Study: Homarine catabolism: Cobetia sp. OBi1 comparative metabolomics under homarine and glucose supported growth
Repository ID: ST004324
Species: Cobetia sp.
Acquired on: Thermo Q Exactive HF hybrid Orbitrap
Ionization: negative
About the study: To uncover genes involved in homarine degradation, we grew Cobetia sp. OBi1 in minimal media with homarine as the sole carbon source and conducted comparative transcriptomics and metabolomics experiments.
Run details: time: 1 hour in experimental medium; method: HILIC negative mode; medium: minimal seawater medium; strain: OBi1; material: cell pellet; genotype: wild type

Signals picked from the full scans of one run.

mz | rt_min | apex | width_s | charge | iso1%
76.987 | 8.91 | 5.3e4 | 13 | - | -
259.921 | 8.91 | 4.8e4 | 33 | - | -
69.008 | 8.91 | 4.5e4 | 10 | - | -
177.078 | 8.91 | 4.2e4 | 19 | - | -
173.082 | 8.91 | 4.0e4 | 10 | - | -
172.062 | 8.91 | 3.4e4 | 17 | - | -
116.024 | 8.91 | 3.0e4 | 8 | - | -
251.077 | 8.93 | 9.2e4 | 16 | - | -
227.070 | 8.93 | 4.6e4 | 13 | - | -
275.935 | 8.93 | 3.5e4 | 35 | - | -
197.022 | 8.94 | 4.1e4 | 11 | - | -
185.010 | 8.96 | 3.5e4 | 43 | - | -
174.954 | 8.97 | 2.9e4 | 23 | - | -
138.859 | 8.99 | 4.3e4 | 42 | - | -
106.922 | 9.01 | 6.6e4 | 14 | - | -
249.098 | 9.02 | 8.1e4 | 16 | - | -
252.942 | 9.02 | 7.4e4 | 45 | - | -
214.081 | 9.02 | 6.1e4 | 6 | - | -
187.097 | 9.04 | 1.4e5 | 18 | - | -
116.003 | 9.04 | 4.8e4 | 10 | - | -
474.173 | 9.05 | 1.4e5 | 15 | 1 | 25
114.055 | 9.05 | 1.1e5 | 13 | - | -
121.099 | 9.05 | 5.2e4 | 14 | - | -
233.924 | 9.05 | 5.0e4 | 47 | - | -
210.938 | 9.07 | 3.5e4 | 9 | - | -
105.018 | 9.12 | 2.7e5 | 18 | - | -
198.954 | 9.12 | 9.4e4 | 42 | - | -
364.889 | 9.12 | 4.8e4 | 44 | - | -
283.088 | 9.14 | 1.4e5 | 17 | - | -
150.041 | 9.14 | 8.6e4 | 14 | - | -
321.062 | 9.14 | 6.1e4 | 12 | - | -
141.001 | 9.14 | 4.1e4 | 9 | - | -
127.942 | 9.15 | 6.5e4 | 19 | - | -
216.088 | 9.15 | 6.0e4 | 20 | - | -
76.987 | 9.15 | 3.8e4 | 7 | - | -
96.921 | 9.17 | 1.2e5 | 10 | - | -
412.091 | 9.17 | 5.9e4 | 17 | - | -
179.056 | 9.17 | 4.3e4 | 12 | - | -
180.066 | 9.18 | 1.0e5 | 20 | - | -
414.088 | 9.18 | 6.2e4 | 12 | - | -
677.287 | 9.18 | 6.0e4 | 17 | - | -
329.483 | 9.18 | 4.6e4 | 22 | - | -
641.311 | 9.18 | 4.0e4 | 16 | - | -
173.046 | 9.18 | 3.1e4 | 7 | - | -
61.001 | 9.20 | 1.3e5 | 20 | - | -
118.000 | 9.20 | 4.4e4 | 16 | - | -
268.902 | 9.20 | 4.2e4 | 17 | - | -
197.958 | 9.20 | 3.1e4 | 37 | - | -
116.003 | 9.21 | 5.5e4 | 20 | - | -
234.922 | 9.21 | 3.7e4 | 44 | - | -
182.002 | 9.21 | 3.2e4 | 26 | - | -
139.937 | 9.23 | 5.5e4 | 50 | - | -
130.995 | 9.25 | 1.1e5 | 16 | - | -
355.985 | 9.26 | 3.7e4 | 13 | - | -
128.998 | 9.28 | 1.6e5 | 55 | - | -
330.482 | 9.28 | 4.4e4 | 11 | - | -
249.055 | 9.28 | 4.0e4 | 38 | - | -
93.020 | 9.29 | 4.5e4 | 16 | - | -
171.029 | 9.29 | 4.2e4 | 14 | - | -
127.896 | 9.29 | 3.0e4 | 14 | - | -
96.986 | 9.31 | 8.4e4 | 35 | - | -
110.916 | 9.31 | 4.5e4 | 16 | - | -
204.087 | 9.34 | 1.5e5 | 15 | - | -
196.801 | 9.34 | 5.8e4 | 16 | - | -
217.036 | 9.37 | 6.5e4 | 24 | - | -
178.949 | 9.37 | 4.7e4 | 21 | - | -
346.872 | 9.37 | 4.6e4 | 5 | - | -
520.055 | 9.37 | 4.3e4 | 23 | - | -
112.014 | 9.38 | 7.7e4 | 106 | - | -
409.987 | 9.38 | 5.3e4 | 7 | - | -
150.066 | 9.40 | 5.0e4 | 15 | - | -
97.217 | 9.40 | 4.8e4 | 16 | - | -
249.062 | 9.40 | 4.5e4 | 13 | - | -
157.011 | 9.41 | 4.4e4 | 14 | - | -
96.722 | 9.41 | 4.1e4 | 22 | - | -
141.096 | 9.43 | 1.9e5 | 8 | - | -
135.029 | 9.43 | 5.8e4 | 10 | - | -
100.003 | 9.43 | 5.7e4 | 19 | - | -
175.072 | 9.44 | 8.0e4 | 17 | - | -
62.984 | 9.44 | 6.0e4 | 27 | - | -
216.020 | 9.46 | 1.9e5 | 18 | - | -
141.501 | 9.46 | 1.3e5 | 13 | - | -
140.633 | 9.46 | 1.3e5 | 13 | - | -
114.935 | 9.47 | 2.4e5 | 34 | - | -
160.074 | 9.47 | 1.4e5 | 17 | - | -
118.040 | 9.47 | 1.1e5 | 7 | - | -
96.985 | 9.47 | 8.2e4 | 35 | - | -
227.069 | 9.47 | 7.9e4 | 31 | - | -
127.896 | 9.47 | 5.0e4 | 8 | - | -
177.000 | 9.47 | 4.8e4 | 15 | - | -
247.061 | 9.47 | 4.8e4 | 23 | - | -
132.056 | 9.48 | 2.5e5 | 6 | - | -
145.051 | 9.48 | 2.3e5 | 4 | - | -
133.051 | 9.48 | 1.2e5 | 23 | - | -
130.040 | 9.48 | 1.2e5 | 20 | - | -
201.022 | 9.48 | 1.0e5 | 15 | - | -
115.087 | 9.48 | 9.3e4 | 14 | - | -
157.051 | 9.48 | 9.1e4 | 15 | - | -
186.078 | 9.48 | 8.7e4 | 12 | - | -
90.009 | 9.48 | 6.2e4 | 12 | - | -
255.021 | 9.48 | 6.1e4 | 16 | - | -
520.075 | 9.48 | 5.8e4 | 18 | - | -
172.007 | 9.48 | 5.1e4 | 29 | - | -
198.055 | 9.48 | 4.5e4 | 4 | - | -
178.040 | 9.50 | 2.6e5 | 14 | - | -
204.062 | 9.50 | 1.6e5 | 11 | - | -
250.049 | 9.50 | 1.4e5 | 39 | - | -
108.901 | 9.50 | 1.4e5 | 83 | - | -
257.939 | 9.50 | 1.1e5 | 13 | - | -
661.225 | 9.50 | 8.1e4 | 13 | - | -
300.980 | 9.50 | 6.6e4 | 16 | - | -
180.037 | 9.51 | 8.6e4 | 17 | - | -
677.218 | 9.51 | 7.4e4 | 6 | - | -
675.220 | 9.51 | 7.2e4 | 11 | - | -
663.222 | 9.51 | 6.8e4 | 6 | - | -
181.044 | 9.51 | 6.4e4 | 7 | - | -
99.055 | 9.51 | 6.3e4 | 17 | - | -
98.948 | 9.51 | 4.0e4 | 27 | - | -
325.184 | 9.53 | 4.5e4 | 20 | - | -
110.898 | 9.55 | 8.9e4 | 23 | - | -
95.985 | 9.56 | 3.6e4 | 17 | - | -
84.027 | 9.56 | 3.4e4 | 24 | - | -
141.098 | 9.58 | 1.6e5 | 9 | - | -
225.017 | 9.58 | 1.4e5 | 18 | - | -
131.036 | 9.58 | 1.4e5 | 11 | - | -
330.482 | 9.58 | 1.1e5 | 10 | - | -
63.991 | 9.58 | 8.6e4 | 38 | - | -
108.019 | 9.58 | 6.8e4 | 13 | - | -
111.936 | 9.58 | 3.2e4 | 9 | - | -
82.971 | 9.59 | 2.2e5 | 55 | - | -
246.982 | 9.59 | 1.2e5 | 13 | - | -
137.891 | 9.59 | 4.2e4 | 25 | - | -
203.092 | 9.59 | 3.0e4 | 12 | - | -
96.921 | 9.61 | 1.5e5 | 30 | - | -
65.013 | 9.61 | 1.0e5 | 7 | - | -
66.009 | 9.61 | 8.6e4 | 6 | - | -
111.055 | 9.61 | 5.9e4 | 15 | - | -
216.088 | 9.61 | 4.7e4 | 10 | - | -
118.000 | 9.61 | 3.1e4 | 7 | - | -
462.990 | 9.62 | 1.9e5 | 10 | - | -
112.985 | 9.62 | 1.8e5 | 74 | - | -
303.980 | 9.62 | 1.8e5 | 14 | - | -
250.977 | 9.62 | 1.5e5 | 13 | - | -
199.970 | 9.62 | 1.1e5 | 13 | - | -
103.998 | 9.62 | 1.0e5 | 25 | - | -
354.986 | 9.62 | 9.8e4 | 11 | - | -
299.986 | 9.62 | 9.6e4 | 12 | - | -
409.986 | 9.62 | 7.8e4 | 11 | - | -
466.984 | 9.62 | 7.2e4 | 9 | - | -
411.984 | 9.62 | 6.9e4 | 9 | - | -
515.993 | 9.62 | 6.7e4 | 9 | - | -
517.990 | 9.62 | 5.6e4 | 9 | - | -
327.486 | 9.62 | 5.4e4 | 8 | - | -
247.061 | 9.62 | 3.8e4 | 19 | - | -
460.993 | 9.64 | 1.5e5 | 13 | - | -
356.983 | 9.64 | 1.3e5 | 9 | - | -
328.484 | 9.64 | 7.9e4 | 9 | - | -
331.480 | 9.64 | 7.6e4 | 11 | - | -
305.977 | 9.64 | 6.6e4 | 24 | - | -
146.966 | 9.64 | 4.3e4 | 6 | - | -
183.999 | 9.64 | 3.7e4 | 7 | - | -
191.056 | 9.64 | 3.1e4 | 21 | - | -
207.051 | 9.65 | 1.8e5 | 19 | - | -
464.986 | 9.65 | 1.3e5 | 13 | - | -
91.966 | 9.65 | 1.0e5 | 11 | - | -
252.974 | 9.65 | 7.6e4 | 9 | - | -
407.989 | 9.65 | 6.7e4 | 10 | - | -
358.980 | 9.65 | 6.0e4 | 8 | - | -
123.008 | 9.65 | 3.7e4 | 54 | - | -
405.992 | 9.65 | 3.4e4 | 6 | - | -
106.922 | 9.67 | 1.8e5 | 11 | - | -
329.483 | 9.67 | 1.1e5 | 10 | - | -
127.942 | 9.67 | 9.2e4 | 10 | - | -
178.949 | 9.67 | 8.6e4 | 11 | - | -
355.984 | 9.67 | 6.6e4 | 11 | - | -
302.981 | 9.67 | 4.7e4 | 9 | - | -
458.996 | 9.67 | 3.5e4 | 7 | - | -
357.982 | 9.67 | 3.4e4 | 5 | - | -
108.919 | 9.68 | 1.8e5 | 12 | - | -
198.954 | 9.68 | 8.5e4 | 18 | - | -
176.952 | 9.68 | 4.9e4 | 12 | - | -
252.942 | 9.70 | 7.3e4 | 17 | - | -
110.916 | 9.70 | 6.2e4 | 14 | - | -
182.002 | 9.70 | 3.3e4 | 11 | - | -
191.989 | 9.70 | 2.9e4 | 12 | - | -
235.006 | 9.70 | 2.9e4 | 7 | - | -
122.035 | 9.72 | 1.2e5 | 8 | - | -
65.997 | 9.72 | 6.5e4 | 9 | - | -
69.008 | 9.72 | 6.3e4 | 48 | - | -
116.003 | 9.72 | 5.7e4 | 12 | - | -
172.028 | 9.72 | 4.7e4 | 11 | - | -
88.987 | 9.72 | 3.3e4 | 21 | - | -
154.087 | 9.73 | 2.9e4 | 7 | - | -
99.969 | 9.75 | 2.2e5 | 76 | - | -
100.970 | 9.75 | 1.4e5 | 76 | - | -
98.984 | 9.75 | 3.9e4 | 19 | - | -
96.921 | 9.76 | 1.3e5 | 6 | - | -
245.114 | 9.76 | 6.9e4 | 11 | - | -
97.217 | 9.76 | 4.2e4 | 13 | - | -
96.722 | 9.76 | 4.0e4 | 13 | - | -
